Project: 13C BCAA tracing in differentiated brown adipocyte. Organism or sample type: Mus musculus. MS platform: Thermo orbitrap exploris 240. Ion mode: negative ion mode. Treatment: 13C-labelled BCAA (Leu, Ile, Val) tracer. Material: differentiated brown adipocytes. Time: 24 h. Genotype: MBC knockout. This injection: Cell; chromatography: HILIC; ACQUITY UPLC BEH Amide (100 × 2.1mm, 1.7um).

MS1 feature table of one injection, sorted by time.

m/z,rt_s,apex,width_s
155.0714,43,3.9e5,5
239.0774,43,3.2e5,13
79.9573,43,3.0e5,13
179.0714,43,3.0e5,5
431.3014,43,2.9e5,3
202.0942,43,2.1e5,10
157.0870,43,1.9e5,7
98.0248,43,1.9e5,4
169.1234,43,1.6e5,10
153.0922,43,1.4e5,4
183.1028,43,1.3e5,6
365.2671,44,9.6e5,3
344.2187,44,7.0e5,3
268.0981,44,4.6e5,3
134.8947,44,4.2e5,5
373.2956,44,3.4e5,3
368.2415,44,3.0e5,3
151.0433,44,2.9e5,3
353.2098,44,2.7e5,5
118.9695,44,9.3e4,6
162.0560,44,8.3e4,7
217.0031,45,9.8e5,3
225.9267,45,9.1e5,5
143.9915,45,8.3e5,11
401.8986,45,7.7e5,3
243.8994,45,6.5e5,5
307.1764,45,4.4e5,3
486.8765,45,2.7e5,3
219.9778,45,2.7e5,3
245.8948,45,2.6e5,3
267.0237,45,2.5e5,3
502.8505,45,2.2e5,3
204.0001,45,1.9e5,3
522.9476,45,1.8e5,3
236.9923,45,1.7e5,3
203.0232,45,1.7e5,3
148.9702,45,1.4e5,6
433.8466,45,1.2e5,3
138.0561,45,1.1e5,3
204.9539,45,1.1e5,10
222.9528,45,8.5e4,9
162.9399,46,6.6e5,6
332.8953,46,5.0e5,4
417.8726,46,4.7e5,5
161.9136,46,4.4e5,5
124.9840,46,2.5e5,6
247.9176,46,2.1e5,5
169.0174,46,1.6e5,5
156.9635,47,2.0e5,4
231.0429,47,1.3e5,5
289.9590,47,1.1e5,4
185.0092,47,8.0e4,7
242.1010,48,1.2e5,4
160.9744,48,8.6e5,5
239.1265,48,7.5e5,5
253.1115,48,4.5e5,5
116.9725,48,2.4e5,14
225.1109,48,2.3e5,13
245.0432,48,1.9e5,8
248.0178,48,1.1e5,13
321.1297,48,1.0e5,4
255.1006,48,8.7e4,5
130.9574,48,7.1e4,16
379.2519,49,5.6e5,5
337.0238,49,3.4e5,4
284.9705,49,3.0e5,11
229.1446,49,2.6e5,8
292.0151,49,2.3e5,8
241.0215,49,2.2e5,6
294.0122,49,1.6e5,7
327.9919,49,9.6e4,5
209.0454,49,7.6e4,13
196.9775,49,7.4e4,5
118.0147,49,6.9e4,20
237.0803,50,1.9e5,9
279.2331,50,1.3e5,6
349.2050,50,1.1e5,4
186.0177,50,9.8e4,10
262.9230,50,9.5e4,14
210.0620,50,6.6e4,11
253.2174,51,9.4e5,5
317.2508,51,1.6e5,4
355.0105,51,1.3e5,9
375.2568,51,1.0e5,4
313.1918,51,1.0e5,4
347.2799,51,7.9e4,3
181.0273,51,7.4e4,9
241.2174,52,4.0e5,5
126.9360,52,3.0e5,11
179.0382,52,3.0e5,29
287.9450,52,2.6e5,13
205.0718,52,2.2e5,12
286.9675,52,1.9e5,11
413.2978,52,1.5e5,4
260.9260,52,1.1e5,10
239.2018,52,7.4e4,3
206.9969,52,3.3e5,15
225.1861,52,1.9e5,5
323.1899,52,1.3e5,4
175.0612,52,1.2e5,6
202.9735,52,9.3e4,8
300.9523,52,7.0e4,11
133.9919,53,6.6e5,9
128.9330,53,2.2e5,11
91.0553,53,1.7e5,13
289.9420,53,1.6e5,14
127.0038,53,1.4e5,8
213.1859,53,1.3e5,6
239.0958,53,1.1e5,12
292.9461,53,6.5e4,8
162.9715,54,1.6e5,15
363.0289,54,1.5e5,9
233.9731,54,1.1e5,8
155.0170,54,7.9e4,4
247.0647,54,7.8e4,4
211.0588,55,5.8e5,10
361.0319,55,2.3e5,9
299.0822,55,2.2e5,10
215.0382,55,2.0e5,7
187.0146,55,1.9e5,11
202.0668,55,1.7e5,4
149.0245,55,1.4e5,23
321.1053,55,1.2e5,8
375.1438,55,1.2e5,8
295.1583,55,1.2e5,4
235.9702,55,1.0e5,6
216.9848,55,9.5e4,4
298.9553,55,9.0e4,13
281.1736,55,8.3e4,4
175.0683,55,7.3e4,9
83.0251,55,6.5e4,15
202.0711,56,9.9e5,16
112.9551,56,4.9e5,6
112.0041,56,4.8e5,9
233.0530,56,2.9e5,10
277.1810,56,2.5e5,3
95.9523,56,2.2e5,4
71.0139,56,2.1e5,3
185.1547,56,1.8e5,3
207.9646,56,1.5e5,16
273.1108,56,1.5e5,9
193.0720,56,1.4e5,11
173.0721,56,1.4e5,5
281.1339,56,1.3e5,4
351.0992,56,1.1e5,10
301.1732,56,8.1e4,3
165.0192,56,7.3e4,12
415.3217,57,4.6e5,3
203.9625,57,4.4e5,4
214.0333,57,3.9e5,10
236.0274,57,3.1e5,10
231.0638,57,3.0e5,10
202.0619,57,1.9e5,7
378.1183,57,1.8e5,9
305.0313,57,1.5e5,10
191.0386,57,1.4e5,4
223.0612,57,1.3e5,4
189.0112,57,7.8e4,6
171.1391,58,8.8e5,3
193.0345,58,7.1e5,12
135.9451,58,4.7e5,33
344.2187,58,3.7e5,4
307.1765,58,3.0e5,3
286.1241,58,2.6e5,3
195.0318,58,2.2e5,10
205.9596,58,2.2e5,3
101.0608,58,2.0e5,15
203.0564,58,1.8e5,4
219.0502,58,1.4e5,9
278.0122,58,1.3e5,10
335.1714,58,1.2e5,7
281.1009,58,9.5e4,8
155.1077,58,9.1e4,4
283.0367,58,9.1e4,4
186.0456,58,8.0e4,14
416.0217,58,7.1e4,19
227.0328,58,6.5e4,6
309.1151,59,4.0e5,9
332.9052,59,3.3e5,7
292.1378,59,2.9e5,7
268.0982,59,2.3e5,3
216.0756,59,1.8e5,9
114.9948,59,1.8e5,10
303.0949,59,1.7e5,8
207.0873,59,1.6e5,10
202.1123,59,1.5e5,8
482.2948,59,1.5e5,6
277.0877,59,1.1e5,4
202.1220,59,9.9e4,4
279.1183,59,8.5e4,8
390.8535,59,8.1e4,15
467.1798,59,7.2e4,6
334.9024,59,5.6e5,3
188.9437,59,3.9e5,19
336.8994,59,2.6e5,3
505.0818,59,2.5e5,6
89.0429,59,2.3e5,7
451.2059,59,2.1e5,8
457.3032,59,1.6e5,9
445.1859,59,1.6e5,5
154.0371,59,1.3e5,23
357.0079,59,1.0e5,5
249.0981,59,7.5e4,6
106.0776,60,6.0e5,10
340.9961,60,5.9e5,9
133.0692,60,4.6e5,10
202.0887,60,4.0e5,6
113.9914,60,3.4e5,6
146.0247,60,2.8e5,13
394.9229,60,2.0e5,14
204.9244,60,1.4e5,21
433.9912,60,1.4e5,7
507.0786,60,1.3e5,7
392.9258,60,1.2e5,10
329.9889,60,1.1e5,7
201.0071,60,8.8e4,10
447.9681,60,8.4e4,6
362.9902,61,3.9e5,8
187.0422,61,3.2e5,29
195.0081,61,1.5e5,8
416.9049,61,1.3e5,12
431.9942,61,1.3e5,8
346.0128,61,1.3e5,10
306.1561,61,1.3e5,8
348.0100,61,1.1e5,5
184.0287,61,9.7e4,17
97.0408,61,9.5e4,9
404.9750,61,9.0e4,8
414.9079,61,8.2e4,11
293.0654,61,6.6e4,8
129.0460,61,6.5e4,9
203.0743,62,8.7e5,12
135.0839,62,3.3e5,10
129.0593,62,3.3e5,11
135.0869,62,2.9e5,4
129.0922,62,2.7e5,5
202.0547,62,2.3e5,7
202.1012,62,2.1e5,6
135.0618,62,1.9e5,10
558.9575,62,1.3e5,9
562.9520,62,1.1e5,4
180.9199,62,1.1e5,3
132.0304,62,1.1e5,9
134.0920,62,8.5e4,9
305.8763,62,7.9e4,16
369.1861,62,7.5e4,5
222.9127,63,2.9e5,10
135.0675,63,2.8e5,3
106.0411,63,2.6e5,16
364.9874,63,2.6e5,9
182.9887,63,2.5e5,19
239.0232,63,1.4e5,6
118.9926,63,6.9e4,17
148.0404,64,3.5e5,23
348.0198,64,1.8e5,12
560.9547,64,1.7e5,8
180.0665,64,1.2e5,10
278.0566,64,1.2e5,4
289.9802,64,1.0e5,6
134.0473,64,9.0e4,5
334.9170,65,1.1e5,4
349.8582,65,1.0e5,5
292.9312,65,9.1e4,6
190.9404,66,3.1e5,4
85.0295,66,2.8e5,10
182.9888,66,2.6e5,12
224.9096,66,2.3e5,10
323.9866,66,1.0e5,4
92.9280,66,9.1e4,22
216.9848,66,5.8e5,6
487.8671,66,2.3e5,19
268.0960,66,1.5e5,4
309.9529,66,1.4e5,11
119.9940,66,1.2e5,10
353.0485,67,7.3e5,10
326.9867,67,6.2e5,18
289.9031,67,5.0e5,44
264.8814,67,2.7e5,14
193.1080,67,2.5e5,9
424.0748,67,2.1e5,17
273.9552,67,1.7e5,8
374.8798,67,1.4e5,11
403.8927,68,8.8e5,13
416.8662,68,7.9e5,13
616.8278,68,2.8e5,17
190.9376,68,2.6e5,8
331.8882,68,2.3e5,6
202.9770,68,1.8e5,24
288.9260,68,1.7e5,17
630.8046,68,1.6e5,7
385.9045,68,1.5e5,10
489.8642,68,1.4e5,20
365.0198,69,1.0e6,10
190.9411,69,8.5e5,10
277.9235,69,3.6e5,17
262.8842,69,3.0e5,17
201.0708,69,2.7e5,13
460.8480,69,2.4e5,14
458.8513,69,1.7e5,15
503.8414,69,1.1e5,5
286.9367,70,9.8e5,17
203.0857,70,9.1e5,27
420.8604,70,5.2e5,14
250.9043,70,4.4e5,22
328.9837,70,3.7e5,17
373.2957,70,2.2e5,10
288.9337,70,2.2e5,19
360.9033,70,1.4e5,20
330.9809,70,1.0e5,16
119.0536,71,9.0e5,3
88.0040,71,6.6e5,31
210.9500,71,2.9e5,51
271.9582,71,2.5e5,16
113.9914,71,2.3e5,12
323.0097,71,2.2e5,13
293.1247,71,2.0e5,13
325.0068,71,1.8e5,9
417.8711,71,1.6e5,20
422.8575,71,1.4e5,13
384.9013,72,7.7e5,10
188.9395,72,4.9e5,10
211.0382,72,3.4e5,12
101.0244,72,3.1e5,14
190.9346,72,3.1e5,10
182.8254,72,2.9e5,4
296.0990,72,2.9e5,9
178.8442,72,2.3e5,6
149.9593,72,2.2e5,10
294.8547,72,2.0e5,3
158.9392,72,2.0e5,15
175.0612,72,1.9e5,14
375.2303,72,1.9e5,11
485.1316,72,1.8e5,10
201.0585,72,1.8e5,13
141.9145,72,1.6e5,10
404.8944,72,1.5e5,18
369.0140,72,1.5e5,10
407.8866,72,1.4e5,10
632.8013,72,1.2e5,9
188.9615,73,5.5e5,7
292.8575,73,4.6e5,5
614.8306,73,4.1e5,13
423.0618,73,3.5e5,7
188.9367,73,3.4e5,15
290.8600,73,3.2e5,4
483.1348,73,2.6e5,8
143.9126,73,2.1e5,5
180.8420,73,2.0e5,8
612.8336,73,1.9e5,12
485.8700,73,1.9e5,17
188.9706,73,1.9e5,11
487.0932,73,1.6e5,8
462.8453,73,1.3e5,11
121.0886,73,9.8e4,21
188.9600,73,8.8e5,10
203.0865,73,7.3e5,30
135.0718,73,6.9e5,12
120.0533,73,4.5e5,3
294.1794,73,2.7e5,7
188.9645,73,2.6e5,12
425.0590,73,2.3e5,8
269.0800,73,2.3e5,7
236.0857,73,2.0e5,14
149.9946,73,1.7e5,46
121.9997,73,1.1e5,78
370.9872,73,9.2e4,5
618.8248,74,1.9e5,13
325.0351,74,1.8e5,22
334.9171,74,1.2e5,8
321.0053,75,2.9e5,12
135.0825,75,2.3e5,10
364.9870,75,1.5e5,10
276.9298,75,1.3e5,22
293.1761,76,9.5e5,10
202.0514,76,9.0e5,13
356.1712,76,4.9e5,7
351.0103,76,2.0e5,4
274.0757,76,1.8e5,16
135.0860,76,1.4e5,10
120.0463,76,1.1e5,10
135.0649,76,1.0e5,9
135.0618,76,1.0e5,11
120.0426,76,8.0e4,25
292.1405,77,2.3e5,8
323.0025,77,2.1e5,10
252.1010,77,1.9e5,16
120.0502,77,1.7e5,6
164.0565,77,1.6e5,7
185.1184,77,1.4e5,7
202.0422,77,1.4e5,9
560.9548,77,1.0e5,7
135.0725,78,9.2e5,11
91.0586,78,7.1e5,28
140.9864,78,6.0e5,67
118.0502,78,4.9e5,27
135.0805,78,3.0e5,11
422.0779,78,2.9e5,10
293.9945,78,2.3e5,7
129.0518,78,1.5e5,10
329.1529,78,1.4e5,5
